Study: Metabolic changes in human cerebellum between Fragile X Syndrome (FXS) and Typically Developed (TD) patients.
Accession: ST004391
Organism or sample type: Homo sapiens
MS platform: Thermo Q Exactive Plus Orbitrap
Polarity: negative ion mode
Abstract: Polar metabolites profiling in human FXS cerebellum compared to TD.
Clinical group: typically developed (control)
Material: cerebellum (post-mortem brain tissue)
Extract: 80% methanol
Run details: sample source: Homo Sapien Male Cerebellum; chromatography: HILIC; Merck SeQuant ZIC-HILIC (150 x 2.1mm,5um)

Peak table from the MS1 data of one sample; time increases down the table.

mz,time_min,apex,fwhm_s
174.066,0.97,5.6e4,4
162.078,0.97,5.6e4,6
133.040,0.97,5.5e4,7
237.089,0.97,5.5e4,3
203.093,0.97,5.5e4,4
191.093,0.97,5.5e4,9
135.055,0.97,5.4e4,6
174.078,0.97,5.4e4,4
239.105,0.97,5.2e4,3
204.088,0.97,5.1e4,7
200.057,0.97,5.1e4,6
255.100,0.97,5.1e4,3
150.030,0.97,4.9e4,9
243.100,0.97,4.7e4,4
138.030,0.97,4.4e4,7
229.084,0.97,4.3e4,4
241.084,0.97,4.3e4,4
135.030,0.97,4.3e4,6
223.073,0.97,4.2e4,4
251.105,0.97,4.1e4,4
230.104,0.97,4.0e4,3
227.105,0.97,3.9e4,3
158.071,0.97,3.9e4,6
224.094,0.97,3.8e4,4
252.100,0.97,3.8e4,4
135.067,0.97,3.8e4,9
151.061,0.97,3.4e4,7
242.105,0.97,3.4e4,4
257.116,0.97,3.2e4,6
211.073,0.97,3.0e4,6
246.100,0.97,2.9e4,4
226.109,0.97,2.8e4,3
152.923,1.04,2.9e4,20
89.023,1.06,1.7e5,18
183.967,1.14,2.9e4,54
131.035,1.19,2.4e5,7
148.051,1.19,2.2e5,7
92.024,1.19,1.9e5,9
136.051,1.19,1.9e5,9
159.067,1.19,1.8e5,7
163.062,1.19,1.7e5,7
122.035,1.19,1.4e5,7
121.051,1.19,1.4e5,7
124.050,1.19,1.3e5,7
147.067,1.19,1.3e5,7
82.040,1.19,1.3e5,9
175.062,1.19,1.1e5,9
138.066,1.19,1.0e5,7
110.035,1.19,9.6e4,7
108.019,1.19,9.6e4,6
111.055,1.19,9.3e4,7
149.046,1.19,7.9e4,7
216.089,1.19,6.6e4,7
93.008,1.19,6.6e4,6
202.073,1.19,6.3e4,7
97.039,1.19,6.1e4,9
134.071,1.19,6.1e4,6
146.035,1.19,6.0e4,6
210.078,1.19,5.9e4,6
150.030,1.19,5.8e4,6
133.040,1.19,4.9e4,6
138.030,1.19,4.7e4,7
201.077,1.19,4.6e4,18
116.024,1.19,4.4e4,6
203.093,1.19,4.3e4,6
139.050,1.19,4.2e4,6
120.019,1.19,3.6e4,6
164.082,1.19,3.6e4,6
158.046,1.19,3.6e4,7
162.078,1.19,3.4e4,7
174.066,1.19,3.3e4,6
178.061,1.19,2.9e4,6
218.104,1.19,2.8e4,6
171.067,1.21,2.4e5,9
134.035,1.21,2.4e5,7
130.040,1.21,2.3e5,7
186.078,1.21,2.1e5,7
123.055,1.21,2.0e5,9
150.066,1.21,2.0e5,9
105.045,1.21,1.9e5,9
82.028,1.21,1.8e5,9
118.040,1.21,1.7e5,7
133.051,1.21,1.7e5,9
107.024,1.21,1.6e5,7
162.066,1.21,1.4e5,9
198.078,1.21,1.3e5,6
146.071,1.21,1.0e5,7
144.056,1.21,9.9e4,7
173.046,1.21,8.1e4,7
165.077,1.21,7.8e4,7
225.089,1.21,7.4e4,13
213.089,1.21,7.0e4,7
190.073,1.21,6.5e4,6
160.051,1.21,6.3e4,7
108.055,1.21,6.2e4,6
161.082,1.21,5.9e4,7
212.094,1.21,5.8e4,6
76.003,1.21,5.8e4,6
191.093,1.21,5.6e4,6
200.093,1.21,5.5e4,6
152.046,1.21,5.4e4,6
191.057,1.21,5.2e4,6
119.024,1.21,5.1e4,7
183.067,1.21,4.9e4,7
119.060,1.21,4.8e4,7
127.050,1.21,4.3e4,6
135.030,1.21,4.2e4,6
160.062,1.21,4.1e4,6
205.073,1.21,4.0e4,6
158.071,1.21,3.7e4,6
243.100,1.21,3.7e4,6
176.082,1.21,3.6e4,6
196.062,1.21,3.6e4,6
204.088,1.21,3.5e4,6
156.056,1.21,3.2e4,6
211.073,1.21,2.9e4,6
121.028,1.23,1.8e5,12
146.024,1.26,2.3e5,16
134.894,1.31,2.5e5,26
146.071,1.31,9.2e4,12
210.078,1.31,5.9e4,10
213.089,1.31,5.6e4,10
190.073,1.31,4.9e4,10
200.094,1.31,4.6e4,10
203.093,1.31,4.2e4,9
158.046,1.31,4.2e4,10
164.082,1.31,4.1e4,12
212.094,1.31,4.0e4,10
133.040,1.31,3.6e4,10
162.078,1.31,3.6e4,10
119.024,1.31,3.5e4,10
191.057,1.31,3.3e4,10
214.073,1.31,3.1e4,9
82.028,1.33,2.6e5,6
138.066,1.33,1.6e5,6
114.018,1.33,1.5e5,6
107.024,1.33,1.5e5,12
75.007,1.33,1.5e5,9
125.034,1.33,1.1e5,6
96.055,1.33,6.6e4,13
100.039,1.33,6.4e4,26
146.035,1.33,6.4e4,10
216.089,1.33,5.1e4,10
191.093,1.33,4.8e4,10
116.024,1.33,4.4e4,10
139.050,1.33,4.1e4,18
178.061,1.33,3.5e4,9
146.054,1.33,3.4e4,6
121.028,1.36,1.7e5,7
94.037,1.36,1.2e5,35
131.035,1.41,1.5e5,6
150.066,1.41,1.3e5,6
202.073,1.41,6.9e4,10
151.061,1.41,2.9e4,9
99.019,1.43,1.5e5,23
121.028,1.45,1.9e5,6
84.008,1.48,2.1e5,140
157.051,1.53,2.4e5,10
131.035,1.53,2.2e5,7
136.051,1.53,2.2e5,12
91.021,1.53,2.1e5,19
121.051,1.53,1.6e5,12
198.078,1.53,1.3e5,10
189.077,1.53,1.1e5,10
144.056,1.53,1.0e5,10
108.019,1.53,9.5e4,6
172.062,1.53,9.4e4,10
187.062,1.53,8.3e4,10
152.046,1.53,7.5e4,6
190.073,1.53,7.2e4,10
216.089,1.53,7.0e4,4
161.082,1.53,7.0e4,6
210.078,1.53,6.9e4,6
202.073,1.53,6.9e4,6
164.046,1.53,6.4e4,6
108.055,1.53,6.1e4,6
200.094,1.53,6.1e4,9
225.089,1.53,6.0e4,6
150.030,1.53,6.0e4,6
166.061,1.53,5.7e4,7
203.093,1.53,5.1e4,4
228.089,1.53,4.8e4,7
135.030,1.53,4.7e4,6
196.062,1.53,4.1e4,6
133.040,1.53,4.1e4,4
158.071,1.53,4.0e4,7
162.078,1.53,3.8e4,4
204.088,1.53,3.7e4,10
156.056,1.53,3.3e4,6
193.072,1.53,2.9e4,6
108.038,1.55,3.8e4,7
127.050,1.55,3.7e4,12
150.066,1.58,1.9e5,6
89.023,1.60,1.8e5,25
131.035,1.63,2.4e5,4
75.007,1.63,1.6e5,35
111.055,1.63,1.4e5,18
95.024,1.63,1.2e5,12
134.071,1.63,1.0e5,12
97.039,1.63,8.8e4,12
